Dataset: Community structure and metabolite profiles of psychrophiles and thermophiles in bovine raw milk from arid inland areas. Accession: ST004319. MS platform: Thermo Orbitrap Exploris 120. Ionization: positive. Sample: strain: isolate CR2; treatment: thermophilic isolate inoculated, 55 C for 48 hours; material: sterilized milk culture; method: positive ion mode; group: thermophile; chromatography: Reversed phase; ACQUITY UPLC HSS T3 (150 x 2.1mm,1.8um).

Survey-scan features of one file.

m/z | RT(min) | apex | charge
196.0086 | 1.06 | 1.3e5 | -
172.9924 | 1.07 | 1.3e5 | -
167.0175 | 1.07 | 6.0e4 | -
115.9642 | 1.07 | 2.5e5 | -
282.9107 | 1.08 | 1.3e5 | 1
178.1229 | 1.08 | 1.1e5 | -
241.8842 | 1.09 | 1.4e5 | -
275.8892 | 1.09 | 7.2e4 | -
100.5100 | 1.10 | 5.2e5 | -
143.9592 | 1.10 | 1.1e5 | -
294.8632 | 1.10 | 6.7e4 | -
124.9559 | 1.10 | 6.4e4 | -
184.9857 | 1.10 | 2.7e5 | 1
259.8947 | 1.10 | 1.2e5 | 1
149.9562 | 1.10 | 6.5e4 | -
303.8841 | 1.11 | 1.6e5 | -
276.8970 | 1.11 | 1.5e5 | -
304.8921 | 1.11 | 1.3e5 | -
139.9634 | 1.11 | 1.1e5 | -
161.9697 | 1.11 | 9.2e4 | -
163.1231 | 1.12 | 3.3e5 | 1
115.9642 | 1.12 | 2.6e5 | -
331.9165 | 1.12 | 8.3e4 | -
111.9685 | 1.12 | 1.7e5 | -
182.9620 | 1.12 | 1.1e5 | -
123.0554 | 1.12 | 7.7e4 | -
124.0870 | 1.13 | 5.3e5 | 1
130.0500 | 1.13 | 4.5e5 | 1
158.1541 | 1.13 | 4.5e5 | 1
521.3357 | 1.13 | 2.8e5 | 1
203.9983 | 1.13 | 1.8e5 | -
165.0548 | 1.13 | 1.6e5 | -
156.1384 | 1.13 | 1.4e5 | -
117.9596 | 1.13 | 1.4e5 | -
343.9939 | 1.13 | 1.3e5 | -
170.0814 | 1.13 | 1.1e5 | -
166.0726 | 1.13 | 1.1e5 | -
385.3433 | 1.13 | 9.4e4 | -
204.0869 | 1.13 | 6.8e4 | -
309.0270 | 1.13 | 6.6e4 | -
121.0649 | 1.13 | 6.6e4 | -
306.1486 | 1.13 | 6.0e4 | -
407.1527 | 1.13 | 5.8e4 | -
294.1188 | 1.13 | 5.8e4 | -
193.0974 | 1.13 | 4.8e5 | 1
200.9726 | 1.13 | 4.4e5 | -
151.0966 | 1.13 | 4.3e5 | -
162.9717 | 1.13 | 3.8e5 | -
231.0841 | 1.13 | 2.9e5 | -
205.9989 | 1.13 | 2.7e5 | -
222.1127 | 1.13 | 2.6e5 | 1
298.1149 | 1.13 | 2.6e5 | -
247.1669 | 1.13 | 2.6e5 | 1
207.1130 | 1.13 | 2.4e5 | 1
160.9720 | 1.13 | 2.4e5 | -
150.0585 | 1.13 | 2.3e5 | 1
153.0409 | 1.13 | 1.8e5 | -
266.1250 | 1.13 | 1.7e5 | -
352.1243 | 1.13 | 1.6e5 | -
203.9717 | 1.13 | 1.6e5 | -
148.0970 | 1.13 | 1.5e5 | -
160.1334 | 1.13 | 1.4e5 | -
163.9733 | 1.13 | 1.4e5 | -
245.0771 | 1.13 | 1.4e5 | -
161.9732 | 1.13 | 1.3e5 | -
146.0602 | 1.13 | 1.2e5 | -
334.1137 | 1.13 | 1.2e5 | -
168.9754 | 1.13 | 1.1e5 | -
140.9874 | 1.13 | 1.1e5 | -
102.0913 | 1.13 | 1.1e5 | -
244.9984 | 1.13 | 1.1e5 | -
316.1027 | 1.13 | 1.0e5 | -
136.0759 | 1.13 | 9.9e4 | -
125.0710 | 1.13 | 9.0e4 | -
166.9735 | 1.13 | 8.6e4 | -
146.1177 | 1.13 | 8.5e4 | -
203.1784 | 1.13 | 8.2e4 | -
114.0550 | 1.13 | 8.2e4 | -
314.1099 | 1.13 | 8.1e4 | -
276.1089 | 1.13 | 7.9e4 | -
300.0942 | 1.13 | 7.4e4 | -
205.0000 | 1.13 | 7.3e4 | -
308.0193 | 1.13 | 7.0e4 | -
202.9998 | 1.13 | 6.8e4 | -
276.1013 | 1.13 | 6.8e4 | -
178.0726 | 1.13 | 6.7e4 | -
169.0973 | 1.13 | 6.6e4 | -
208.1335 | 1.13 | 6.3e4 | -
193.1750 | 1.13 | 6.2e4 | -
164.0932 | 1.13 | 6.2e4 | -
178.9825 | 1.13 | 6.1e4 | -
304.1394 | 1.13 | 6.1e4 | -
210.0019 | 1.13 | 5.9e4 | -
187.9602 | 1.13 | 5.8e4 | -
100.5100 | 1.14 | 5.6e5 | -
173.0786 | 1.14 | 4.5e5 | -
122.0965 | 1.14 | 1.7e5 | -
169.9776 | 1.14 | 1.6e5 | -
180.9823 | 1.14 | 1.3e5 | 1
180.0882 | 1.14 | 1.3e5 | -
221.9825 | 1.14 | 1.1e5 | -
275.1105 | 1.14 | 1.1e5 | -
188.0920 | 1.14 | 9.2e4 | -
108.0809 | 1.14 | 9.2e4 | -
126.0551 | 1.14 | 8.6e4 | -
129.0660 | 1.14 | 7.9e4 | -
166.0976 | 1.14 | 7.8e4 | -
186.0763 | 1.14 | 7.0e4 | -
394.1350 | 1.14 | 6.6e4 | -
237.1236 | 1.14 | 6.3e4 | -
345.0014 | 1.14 | 5.7e4 | -
128.9509 | 1.14 | 2.5e5 | -
217.1548 | 1.14 | 1.0e5 | -
281.1070 | 1.14 | 9.4e4 | -
144.0656 | 1.14 | 8.4e4 | -
180.1022 | 1.14 | 7.0e4 | -
138.0915 | 1.14 | 6.7e4 | -
204.9670 | 1.15 | 1.3e5 | -
290.2330 | 1.15 | 1.2e5 | -
302.1966 | 1.15 | 3.9e5 | 1
258.1703 | 1.16 | 7.6e4 | -
312.1306 | 1.16 | 6.7e4 | -
293.1613 | 1.16 | 6.7e4 | -
221.1700 | 1.16 | 1.7e5 | 2
342.0148 | 1.16 | 1.1e5 | -
244.1914 | 1.16 | 9.2e4 | 1
154.9671 | 1.17 | 1.6e5 | -
100.5100 | 1.17 | 5.6e5 | -
115.9642 | 1.17 | 2.3e5 | -
127.0391 | 1.17 | 1.5e5 | -
130.0081 | 1.17 | 1.5e5 | -
198.0528 | 1.18 | 1.8e5 | -
153.9980 | 1.18 | 1.7e5 | -
226.0841 | 1.18 | 1.1e5 | -
177.1024 | 1.18 | 6.3e4 | -
203.0082 | 1.18 | 1.5e5 | -
156.9908 | 1.18 | 7.4e4 | -
235.1444 | 1.19 | 1.0e5 | -
100.0758 | 1.19 | 7.2e4 | -
115.9642 | 1.20 | 2.1e5 | -
144.0480 | 1.21 | 9.9e4 | -
116.0166 | 1.22 | 3.3e5 | -
115.9642 | 1.22 | 2.4e5 | -
232.9805 | 1.23 | 3.4e5 | 1
209.9645 | 1.23 | 6.4e4 | -
116.0166 | 1.24 | 4.1e5 | -
217.9569 | 1.24 | 1.1e5 | -
100.5100 | 1.24 | 5.2e5 | -
120.0808 | 1.27 | 3.1e5 | -
346.2229 | 1.27 | 7.9e4 | -
217.1049 | 1.28 | 4.8e5 | 1
130.0080 | 1.28 | 1.5e5 | -
156.9662 | 1.28 | 2.5e5 | -
102.0339 | 1.29 | 1.0e5 | -
114.0663 | 1.30 | 1.0e5 | -
251.1394 | 1.31 | 1.3e5 | 1
490.1561 | 1.31 | 7.0e4 | -
158.0030 | 1.31 | 5.2e5 | -
184.9611 | 1.32 | 7.7e4 | -
159.9618 | 1.32 | 7.6e4 | -
117.9347 | 1.33 | 7.3e4 | -
115.9642 | 1.33 | 2.4e5 | -
111.5220 | 1.34 | 7.5e4 | -
100.5100 | 1.34 | 4.9e5 | -
148.9771 | 1.34 | 4.8e5 | -
171.9932 | 1.34 | 4.5e5 | -
220.1184 | 1.35 | 1.6e5 | -
184.1698 | 1.35 | 7.9e4 | -
114.9671 | 1.35 | 5.7e4 | -
521.3356 | 1.35 | 2.6e5 | 1
394.1347 | 1.36 | 6.8e4 | -
177.1023 | 1.36 | 5.7e4 | -
199.9882 | 1.37 | 3.5e5 | -
130.0080 | 1.37 | 1.7e5 | -
265.1962 | 1.37 | 1.6e5 | -
146.1177 | 1.37 | 8.8e4 | -
163.9405 | 1.37 | 7.4e4 | -
119.0136 | 1.37 | 6.5e4 | -
187.0942 | 1.39 | 2.3e5 | -
258.8867 | 1.39 | 5.9e4 | -
165.1123 | 1.39 | 6.7e4 | -
251.1393 | 1.41 | 1.7e5 | 1
114.9643 | 1.42 | 6.2e4 | -
235.1444 | 1.43 | 1.9e5 | 1
293.1612 | 1.44 | 3.7e5 | 1
115.9642 | 1.44 | 1.8e5 | -
100.5100 | 1.45 | 4.2e5 | -
128.9509 | 1.46 | 1.3e5 | -
258.1703 | 1.47 | 3.6e5 | 1
231.1706 | 1.47 | 7.5e4 | -
124.0870 | 1.48 | 1.4e5 | -
100.5100 | 1.48 | 4.1e5 | -
165.9829 | 1.50 | 6.2e4 | -
273.1349 | 1.51 | 7.5e4 | -
291.1455 | 1.51 | 1.3e5 | -
296.1356 | 1.53 | 1.1e5 | 1
158.0814 | 1.53 | 6.1e4 | -
346.2228 | 1.54 | 4.1e5 | 1
125.9864 | 1.55 | 1.4e5 | -
100.5100 | 1.56 | 4.0e5 | -
115.9642 | 1.57 | 1.8e5 | -
128.9509 | 1.57 | 1.1e5 | -
124.0870 | 1.57 | 1.3e5 | -
100.5100 | 1.61 | 4.1e5 | -
239.1493 | 1.62 | 1.1e5 | 1
298.0973 | 1.64 | 1.4e5 | -
125.9863 | 1.67 | 1.4e5 | -
100.5100 | 1.70 | 3.9e5 | -
115.9642 | 1.71 | 1.7e5 | -
173.1075 | 1.73 | 6.4e4 | -
100.5100 | 1.75 | 3.7e5 | -
105.0700 | 1.78 | 2.9e5 | -
100.5101 | 1.79 | 3.2e5 | -
111.9685 | 1.79 | 1.4e5 | -
112.0180 | 1.80 | 1.9e5 | -
221.0659 | 1.81 | 6.6e4 | -
275.0741 | 1.81 | 1.4e5 | 1
100.5100 | 1.82 | 3.5e5 | -
127.0391 | 1.82 | 1.5e5 | 1
105.0700 | 1.82 | 3.5e5 | 1
122.0965 | 1.82 | 2.0e5 | -
100.5100 | 1.84 | 3.4e5 | -
293.1612 | 1.86 | 3.5e5 | 1
115.9642 | 1.89 | 1.4e5 | -
111.0203 | 1.96 | 4.0e5 | -
209.1386 | 1.96 | 3.7e5 | 1
100.5100 | 1.96 | 3.4e5 | -
115.9641 | 1.96 | 1.3e5 | -
227.1756 | 1.96 | 7.2e4 | -
115.9641 | 1.98 | 1.3e5 | -
231.1205 | 1.98 | 3.7e5 | -
265.1963 | 2.03 | 2.7e5 | 2
273.1349 | 2.03 | 2.1e5 | 1
284.1108 | 2.04 | 6.4e4 | -
291.1455 | 2.04 | 2.6e5 | -
205.0973 | 2.05 | 1.4e5 | 1
188.0708 | 2.07 | 2.0e5 | 1
124.0870 | 2.11 | 1.1e5 | -
112.0180 | 2.12 | 1.9e5 | -
130.0500 | 2.12 | 1.2e5 | -
148.0187 | 2.13 | 8.5e4 | -
184.4856 | 2.13 | 6.4e4 | -
300.1992 | 2.14 | 8.0e4 | 2
139.9823 | 2.15 | 3.8e5 | -
277.1661 | 2.15 | 2.5e5 | -
167.9773 | 2.15 | 1.8e5 | -
201.0452 | 2.15 | 1.4e5 | -
299.9722 | 2.15 | 6.8e4 | -
169.9776 | 2.15 | 7.3e4 | -
100.5100 | 2.16 | 3.9e5 | -
125.9864 | 2.16 | 1.7e5 | -
118.0651 | 2.16 | 8.4e4 | -
176.0136 | 2.16 | 1.0e5 | -
118.5277 | 2.16 | 8.9e4 | -
371.3161 | 2.17 | 9.7e4 | -
111.0203 | 2.17 | 4.3e5 | -
190.9933 | 2.18 | 1.8e5 | -
115.9642 | 2.19 | 1.4e5 | -
162.9983 | 2.20 | 3.0e5 | -
275.0741 | 2.20 | 9.4e4 | -
119.0492 | 2.20 | 6.8e4 | -
118.0301 | 2.21 | 1.4e5 | -
217.0159 | 2.21 | 6.1e4 | -
175.9767 | 2.21 | 1.1e5 | 1
110.0201 | 2.23 | 5.8e5 | -
115.9642 | 2.23 | 1.4e5 | -
289.1299 | 2.25 | 1.2e5 | 1
111.0203 | 2.27 | 3.4e5 | -
112.0181 | 2.27 | 1.5e5 | -
115.9642 | 2.28 | 1.3e5 | 1
120.0237 | 2.33 | 1.1e5 | -
111.0204 | 2.34 | 3.6e5 | -
316.2123 | 2.36 | 3.1e5 | 1
100.5100 | 2.36 | 2.8e5 | -
100.5100 | 2.42 | 2.7e5 | -
115.9642 | 2.47 | 1.1e5 | -
333.1525 | 2.49 | 6.9e4 | 1
110.0201 | 2.50 | 5.7e5 | -
100.5100 | 2.51 | 2.6e5 | -
127.0391 | 2.51 | 1.4e5 | -
110.0201 | 2.53 | 5.8e5 | -
115.9642 | 2.54 | 1.1e5 | -
130.0081 | 2.55 | 1.4e5 | -
100.5100 | 2.57 | 2.6e5 | -
130.0080 | 2.65 | 1.3e5 | -
115.9642 | 2.65 | 1.1e5 | 1
130.0500 | 2.69 | 1.0e5 | -
112.0180 | 2.72 | 1.5e5 | -
100.5100 | 2.79 | 2.7e5 | -
112.0180 | 2.83 | 1.3e5 | -
115.9642 | 2.84 | 1.1e5 | -
100.5100 | 2.86 | 2.7e5 | -
120.0237 | 2.87 | 9.4e4 | -
114.0914 | 2.90 | 1.7e5 | -
115.9642 | 2.91 | 1.0e5 | -
100.5100 | 2.91 | 2.4e5 | -
144.0809 | 2.92 | 1.6e5 | 1
127.0391 | 2.93 | 1.4e5 | -
115.9642 | 2.95 | 1.0e5 | 1
111.0203 | 2.96 | 3.1e5 | -
100.5100 | 2.97 | 2.4e5 | -
130.0500 | 2.98 | 1.1e5 | -
253.1648 | 2.98 | 5.9e4 | 1
264.1885 | 3.01 | 9.2e4 | 2
100.5100 | 3.01 | 2.5e5 | -
115.9642 | 3.02 | 9.3e4 | -
100.5100 | 3.05 | 2.4e5 | -
115.9642 | 3.06 | 1.0e5 | -
111.0203 | 3.10 | 3.1e5 | -
124.0870 | 3.10 | 1.2e5 | 1
110.0201 | 3.11 | 5.7e5 | -
102.0914 | 3.11 | 6.4e4 | -
293.1913 | 3.15 | 2.3e5 | 2
100.5100 | 3.16 | 2.3e5 | -
585.3751 | 3.16 | 5.8e4 | -
169.0497 | 3.19 | 6.3e4 | -
100.5100 | 3.21 | 2.2e5 | -
115.9642 | 3.22 | 9.0e4 | -
111.0203 | 3.24 | 3.2e5 | -
100.5100 | 3.24 | 2.2e5 | -
277.1662 | 3.25 | 9.3e4 | 1
100.5100 | 3.27 | 2.3e5 | -
202.1804 | 3.30 | 2.5e5 | 1
208.1335 | 3.32 | 7.4e4 | -
192.1385 | 3.32 | 6.4e4 | -
100.5100 | 3.33 | 2.4e5 | -
768.5370 | 3.35 | 1.7e5 | 1
271.1781 | 3.35 | 1.5e5 | 2
115.9642 | 3.35 | 9.9e4 | -
111.9685 | 3.35 | 1.1e5 | -
252.1597 | 3.35 | 7.5e4 | 1
302.1965 | 3.35 | 7.2e4 | -
112.0180 | 3.36 | 1.9e5 | -
193.1385 | 3.36 | 7.9e4 | -
420.7835 | 3.36 | 5.9e4 | -
344.2282 | 3.36 | 5.7e4 | -
127.0391 | 3.36 | 1.3e5 | -
280.8579 | 3.36 | 6.0e4 | -
318.2181 | 3.36 | 5.8e4 | -
144.0809 | 3.37 | 3.3e5 | 1
315.2044 | 3.38 | 3.8e5 | 2
273.1349 | 3.38 | 6.3e4 | -
300.1991 | 3.38 | 3.3e5 | -
113.0962 | 3.38 | 1.0e5 | -
629.4015 | 3.38 | 7.5e4 | 1
132.0809 | 3.39 | 1.1e5 | -
111.0203 | 3.40 | 3.7e5 | -
340.7464 | 3.40 | 7.5e4 | 2
227.4999 | 3.41 | 2.5e5 | 3
300.7007 | 3.41 | 1.2e5 | 2
245.1362 | 3.42 | 4.3e5 | -
223.1543 | 3.42 | 3.3e5 | 1
420.7831 | 3.44 | 1.2e5 | 2
293.1913 | 3.44 | 1.1e5 | 2
280.8578 | 3.45 | 2.3e5 | 3
394.1348 | 3.47 | 7.4e4 | -
434.7805 | 3.48 | 4.9e5 | 2
111.0203 | 3.48 | 4.0e5 | -
375.7673 | 3.49 | 7.5e4 | 2
250.8473 | 3.49 | 7.1e4 | 3
868.5534 | 3.49 | 7.0e4 | 1
428.7988 | 3.50 | 6.7e4 | 2
405.7779 | 3.50 | 2.5e5 | 2
286.2016 | 3.50 | 1.7e5 | -
412.7675 | 3.50 | 1.1e5 | -
270.8543 | 3.51 | 4.0e5 | 3
275.5140 | 3.51 | 3.3e5 | 3
413.2680 | 3.51 | 1.0e5 | -
171.0994 | 3.52 | 5.4e5 | 1
149.1174 | 3.52 | 1.0e5 | -
245.1863 | 3.52 | 1.4e5 | 1
337.2178 | 3.52 | 1.1e5 | 2
315.2044 | 3.53 | 2.3e5 | 2
241.6714 | 3.53 | 1.5e5 | -
256.1790 | 3.53 | 1.0e5 | 3
286.5360 | 3.53 | 7.3e4 | -
505.3520 | 3.54 | 7.4e4 | 2
278.1859 | 3.54 | 1.4e5 | 2
321.8928 | 3.54 | 1.1e5 | 3
337.5715 | 3.54 | 6.2e4 | -
280.1858 | 3.55 | 8.4e4 | -
272.1860 | 3.55 | 4.3e5 | 1
504.3487 | 3.55 | 3.7e5 | 2
478.8068 | 3.55 | 1.1e5 | 1
285.5297 | 3.55 | 6.7e4 | -
367.1292 | 3.55 | 6.5e4 | -
272.1509 | 3.55 | 6.5e4 | -
241.9223 | 3.56 | 1.3e5 | -
456.7937 | 3.56 | 4.2e5 | 2
337.2371 | 3.57 | 2.4e5 | -
253.4303 | 3.57 | 1.1e5 | -
264.4368 | 3.58 | 2.0e5 | -
527.8664 | 3.59 | 1.3e5 | -
277.6820 | 3.59 | 7.6e4 | -
369.9069 | 3.59 | 5.7e4 | 3
271.1965 | 3.60 | 1.2e5 | 2
436.1454 | 3.60 | 1.1e5 | -
322.2123 | 3.61 | 1.6e5 | -
275.1927 | 3.61 | 1.5e5 | -
305.1993 | 3.61 | 3.6e5 | -
